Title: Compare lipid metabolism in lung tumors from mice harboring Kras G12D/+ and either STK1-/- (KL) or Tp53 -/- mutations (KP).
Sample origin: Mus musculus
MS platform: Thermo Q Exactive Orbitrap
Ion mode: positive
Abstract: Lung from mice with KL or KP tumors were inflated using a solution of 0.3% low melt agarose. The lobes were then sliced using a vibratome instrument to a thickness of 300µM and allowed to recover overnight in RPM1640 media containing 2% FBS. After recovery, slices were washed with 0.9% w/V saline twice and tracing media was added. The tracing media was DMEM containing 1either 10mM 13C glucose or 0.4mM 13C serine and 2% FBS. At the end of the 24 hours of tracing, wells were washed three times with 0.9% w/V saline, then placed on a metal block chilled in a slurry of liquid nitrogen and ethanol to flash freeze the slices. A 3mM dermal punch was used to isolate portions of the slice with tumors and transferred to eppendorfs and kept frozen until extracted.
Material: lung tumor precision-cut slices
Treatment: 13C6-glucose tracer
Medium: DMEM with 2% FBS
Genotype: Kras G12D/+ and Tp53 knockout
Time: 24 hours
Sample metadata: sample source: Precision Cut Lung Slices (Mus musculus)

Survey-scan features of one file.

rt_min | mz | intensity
15.25 | 842.745 | 6.8e5
15.26 | 1356.369 | 6.5e5
15.27 | 872.753 | 2.0e6
15.27 | 910.822 | 1.4e6
15.27 | 834.677 | 7.2e5
15.28 | 892.825 | 1.3e6
15.28 | 887.839 | 1.1e6
15.28 | 894.862 | 9.4e5
15.28 | 912.797 | 6.9e5
15.28 | 900.850 | 6.9e5
15.29 | 537.524 | 4.0e6
15.29 | 846.696 | 3.4e6
15.29 | 860.807 | 2.4e6
15.29 | 904.776 | 2.3e6
15.29 | 893.829 | 1.6e6
15.29 | 866.767 | 1.3e6
15.29 | 890.760 | 1.2e6
15.29 | 635.655 | 1.1e6
15.29 | 650.609 | 1.0e6
15.29 | 883.827 | 9.2e5
15.29 | 598.577 | 6.8e5
15.30 | 868.740 | 4.9e6
15.30 | 888.750 | 2.8e6
15.30 | 952.776 | 2.6e6
15.30 | 895.835 | 2.2e6
15.30 | 889.845 | 2.0e6
15.30 | 894.832 | 1.7e6
15.30 | 634.650 | 1.6e6
15.30 | 891.822 | 1.2e6
15.30 | 888.842 | 1.2e6
15.30 | 901.855 | 7.0e5
15.31 | 1350.373 | 3.4e6
15.31 | 778.744 | 2.1e6
15.31 | 881.759 | 1.5e6
15.31 | 540.535 | 9.6e5
15.31 | 890.818 | 8.9e5
15.31 | 908.807 | 8.5e5
15.31 | 811.758 | 7.1e5
15.31 | 851.712 | 6.8e5
15.31 | 919.715 | 6.7e5
15.32 | 884.768 | 2.0e6
15.32 | 1355.371 | 1.4e6
15.32 | 986.911 | 8.3e5
15.32 | 868.774 | 7.3e5
15.32 | 903.721 | 7.2e5
15.32 | 899.848 | 1.4e6
15.32 | 921.313 | 7.7e5
15.33 | 887.747 | 4.5e6
15.33 | 538.528 | 1.5e6
15.33 | 895.865 | 9.3e5
15.34 | 920.311 | 7.1e5
15.37 | 700.682 | 1.4e6
15.37 | 610.575 | 1.3e6
15.37 | 810.755 | 1.3e6
15.37 | 647.559 | 1.2e6
15.37 | 1006.871 | 1.1e6
15.37 | 885.770 | 9.8e5
15.38 | 882.821 | 2.5e6
15.38 | 934.822 | 1.8e6
15.38 | 893.859 | 1.4e6
15.38 | 603.535 | 1.1e6
15.38 | 645.613 | 1.0e6
15.38 | 933.810 | 8.8e5
15.38 | 1416.992 | 8.4e5
15.38 | 954.784 | 7.3e5
15.38 | 1399.966 | 7.2e5
15.39 | 846.737 | 6.4e6
15.39 | 642.603 | 6.3e6
15.39 | 647.459 | 2.0e6
15.39 | 924.705 | 9.8e5
15.40 | 699.678 | 2.9e6
15.40 | 925.762 | 7.9e5
15.41 | 956.854 | 3.1e6
15.41 | 876.725 | 1.1e6
15.42 | 942.848 | 7.2e5
15.43 | 867.728 | 1.8e6
15.44 | 781.460 | 2.6e6
15.44 | 627.535 | 1.7e6
15.44 | 935.826 | 1.3e6
15.44 | 959.805 | 1.2e6
15.44 | 656.583 | 9.1e5
15.45 | 942.755 | 6.2e6
15.45 | 1004.864 | 3.6e6
15.45 | 605.549 | 2.8e6
15.45 | 909.788 | 2.8e6
15.45 | 875.721 | 1.9e6
15.45 | 889.761 | 1.7e6
15.46 | 869.734 | 5.4e6
15.46 | 979.852 | 4.1e6
15.46 | 879.764 | 1.9e6
15.46 | 932.807 | 1.2e6
15.46 | 828.744 | 3.0e6
15.46 | 748.697 | 2.9e6
15.46 | 850.689 | 9.0e5
15.47 | 943.758 | 4.3e6
15.47 | 628.538 | 7.0e5
15.48 | 978.849 | 5.1e6
15.48 | 786.743 | 4.2e6
15.48 | 878.760 | 3.0e6
15.48 | 947.770 | 2.1e6
